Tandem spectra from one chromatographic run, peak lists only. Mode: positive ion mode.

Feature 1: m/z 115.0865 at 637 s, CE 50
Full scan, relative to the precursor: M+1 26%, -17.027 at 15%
>30%: 70.065
5-30%: 115.086
<5%: 57.521,64.817,97.076

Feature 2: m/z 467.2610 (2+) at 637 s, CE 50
>30%: 228.418
5-30%: 110.071,110.097,155.119,156.076,182.493
<5%: 127.096

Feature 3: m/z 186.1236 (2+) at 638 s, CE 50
>30%: 70.065
5-30%: 72.081,175.119,274.187
<5%: 55.054,60.056,71.068,112.087,115.087,116.071,130.097,142.097,158.092,257.160

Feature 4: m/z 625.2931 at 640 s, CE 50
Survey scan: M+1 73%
>30%: 70.065
5-30%: 127.087,350.749,435.399

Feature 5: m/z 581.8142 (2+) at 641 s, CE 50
>30%: 228.404,228.437
5-30%: 171.597,224.929,332.718

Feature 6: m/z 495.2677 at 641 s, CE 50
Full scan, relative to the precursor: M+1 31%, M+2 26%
>30%: 70.065,109.076,110.071,119.060,136.087,147.056,164.082,175.119,183.024,434.253
5-30%: 192.219

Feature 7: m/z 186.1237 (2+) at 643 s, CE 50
>30%: 70.065
5-30%: 60.056,72.081,175.119,274.188
<5%: 55.054,71.068,112.087,115.087,116.070,130.097,142.097,158.092,228.425,257.162

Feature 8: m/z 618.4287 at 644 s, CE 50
>30%: 70.065,78.901,326.847,368.043

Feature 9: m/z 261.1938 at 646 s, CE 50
>30%: 84.081,85.084
<5%: 56.049,86.096,87.100,101.107,129.102,130.087,130.106,131.090,147.113,148.117,244.174

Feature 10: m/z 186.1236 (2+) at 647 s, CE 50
>30%: 70.065
5-30%: 60.056,72.081,175.119,274.188
<5%: 55.054,71.068,112.087,115.086,116.070,130.098,142.098,158.092,228.427,257.161

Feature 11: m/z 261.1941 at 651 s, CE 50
>30%: 84.081,85.084
<5%: 56.049,57.053,67.054,86.096,87.100,101.107,102.111,129.102,130.086,130.106,131.090,147.112,148.117,198.169,244.174

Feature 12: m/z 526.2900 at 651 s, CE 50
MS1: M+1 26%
>30%: 228.417
5-30%: 60.593,70.065,111.722,154.246,161.760,435.526,455.103
<5%: 66.257,82.306,92.795,391.534

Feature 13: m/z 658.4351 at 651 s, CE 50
>30%: 70.065
5-30%: 250.104,251.091,371.242

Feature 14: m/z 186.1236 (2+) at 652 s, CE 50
>30%: 70.065
5-30%: 60.056,72.081,175.119,228.417,274.188
<5%: 55.054,71.068,116.070,130.098,142.098,158.092,257.161

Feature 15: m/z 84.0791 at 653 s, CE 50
>30%: 56.049
5-30%: 41.038,84.081

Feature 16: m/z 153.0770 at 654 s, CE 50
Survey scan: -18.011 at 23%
>30%: 88.058
5-30%: 59.060,106.068,135.067

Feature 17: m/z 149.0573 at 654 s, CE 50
>30%: 85.048
5-30%: 57.053,84.044,103.058,131.053
<5%: 40.026,41.038,42.042,56.049,86.032,102.055

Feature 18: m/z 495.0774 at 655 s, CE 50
>30%: 70.065,81.914,84.044,230.853,240.019,258.030,318.159

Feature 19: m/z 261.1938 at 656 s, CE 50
>30%: 84.081,85.084
<5%: 56.049,57.053,67.054,86.096,87.100,101.107,102.111,129.102,130.087,130.106,131.090,147.113,148.116,198.168,244.174

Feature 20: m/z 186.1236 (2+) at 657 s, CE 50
>30%: 70.065
5-30%: 72.081,116.837,175.119,228.401,228.433,274.189,285.986
<5%: 266.482,302.146

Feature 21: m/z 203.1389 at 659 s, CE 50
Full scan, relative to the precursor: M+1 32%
>30%: 70.065,86.096
5-30%: 51.745,74.428,113.128,162.761

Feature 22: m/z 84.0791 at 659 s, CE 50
>30%: 56.049
5-30%: 41.039,84.081
<5%: 42.034

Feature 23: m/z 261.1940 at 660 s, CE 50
>30%: 84.081,85.084
5-30%: 244.173
<5%: 56.049,57.053,86.096,87.100,101.107,129.102,130.086,130.106,131.089,147.112,148.116,198.167

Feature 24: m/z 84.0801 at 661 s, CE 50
>30%: 56.049
5-30%: 41.039,84.081
<5%: 42.034

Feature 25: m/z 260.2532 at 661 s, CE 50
>30%: 84.081
<5%: 56.049,86.096,101.107,129.102,130.086,147.113,197.164,243.171

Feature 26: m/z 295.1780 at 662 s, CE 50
>30%: 84.081,85.084
<5%: 56.049,67.054,101.107,120.081,121.084,129.102,130.086,130.105,131.089,147.113,278.157

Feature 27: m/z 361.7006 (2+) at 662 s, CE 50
>30%: 84.081,129.102
5-30%: 84.044,86.096,127.087,130.086,141.102,142.122,147.113,169.097,187.143,228.427,230.151,554.309,625.337
<5%: 140.080,155.081,266.887,520.693

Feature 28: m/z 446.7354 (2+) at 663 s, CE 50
>30%: 127.087,129.102,130.087,141.103,143.081,147.113,171.076,228.405,244.165,554.305,625.346
5-30%: 100.045,104.053,108.633,130.068,134.566,155.081,169.098,175.089,175.120,226.154,228.437,263.806,285.032,457.196,511.195,722.401,779.415

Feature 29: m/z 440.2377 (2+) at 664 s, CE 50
>30%: 110.071,127.087,155.082,156.077,228.403,612.314
5-30%: 133.106,137.825,143.082,160.713,171.075,183.150,198.404,228.385,228.437,228.454,338.594,542.239,555.288,663.206,725.395

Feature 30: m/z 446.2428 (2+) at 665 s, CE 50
>30%: 127.087,141.102,143.081,155.081,169.097,171.076,226.119,228.404,228.436,245.169,255.146,497.283,554.304,555.304,625.341
5-30%: 94.364,97.881,115.087,116.072,122.871,129.103,140.084,155.852,158.092,175.120,205.083,244.166,263.359,312.166,370.501,626.341,722.395,779.415

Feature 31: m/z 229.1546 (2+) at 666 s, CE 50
>30%: 70.065
5-30%: 229.155
<5%: 84.081,86.096,183.150

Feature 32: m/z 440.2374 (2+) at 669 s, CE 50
>30%: 110.072,127.086,155.082,156.077,228.422,725.397
5-30%: 92.632,100.933,341.219,612.310,708.792

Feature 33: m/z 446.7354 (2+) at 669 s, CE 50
>30%: 127.087,129.102,130.086,141.103,143.081,147.113,171.076,244.166,554.304,625.342
5-30%: 93.598,101.107,104.053,115.086,130.068,140.082,155.082,169.098,175.090,175.120,226.120,226.156,228.421,255.146,312.167,400.229,437.924,497.283,537.272,722.403,779.417

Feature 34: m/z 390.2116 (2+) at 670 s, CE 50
>30%: 84.081,85.084,127.086,129.102,155.081,228.413,277.169,625.345
5-30%: 86.097,110.072,113.071,115.087,130.106,141.102,159.358,175.119,226.121,242.134,255.147,276.664,312.167,497.286,554.307

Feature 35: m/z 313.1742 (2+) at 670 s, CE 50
>30%: 70.065,86.097
5-30%: 100.058,123.136,127.087,228.410,400.232,547.503

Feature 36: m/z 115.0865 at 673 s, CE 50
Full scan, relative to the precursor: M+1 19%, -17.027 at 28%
>30%: 70.065
5-30%: 115.087
<5%: 42.066,52.698,87.512

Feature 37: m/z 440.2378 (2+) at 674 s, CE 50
>30%: 127.086,228.416,725.396
5-30%: 116.072,141.833,223.764,227.061,228.851,353.071

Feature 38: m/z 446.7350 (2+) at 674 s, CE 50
>30%: 228.418,625.341
5-30%: 127.087,129.103,130.086,141.102,143.082,147.113,155.082,169.097,171.077,207.063,215.010,226.120,244.166,255.146,497.282,554.305,673.472,779.416

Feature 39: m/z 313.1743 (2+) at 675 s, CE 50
>30%: 70.065
5-30%: 86.096,101.071,127.087,141.102,228.412,255.145,329.195,400.230
<5%: 71.069,105.005,110.072,120.133,129.066,155.081,175.119,205.126,226.118,248.156,249.146,272.172,274.890,497.291

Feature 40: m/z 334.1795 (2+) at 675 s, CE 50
>30%: 86.060,228.427
5-30%: 72.081,127.087,143.082,155.081,227.326,228.395,400.230,497.284,554.301

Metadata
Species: Escherichia coli
Instrument: Thermo Orbitrap Exploris 240
Time: 2 h
Material: culture supernatant
Strain: clinical isolate
Dose: 4x MIC
Title: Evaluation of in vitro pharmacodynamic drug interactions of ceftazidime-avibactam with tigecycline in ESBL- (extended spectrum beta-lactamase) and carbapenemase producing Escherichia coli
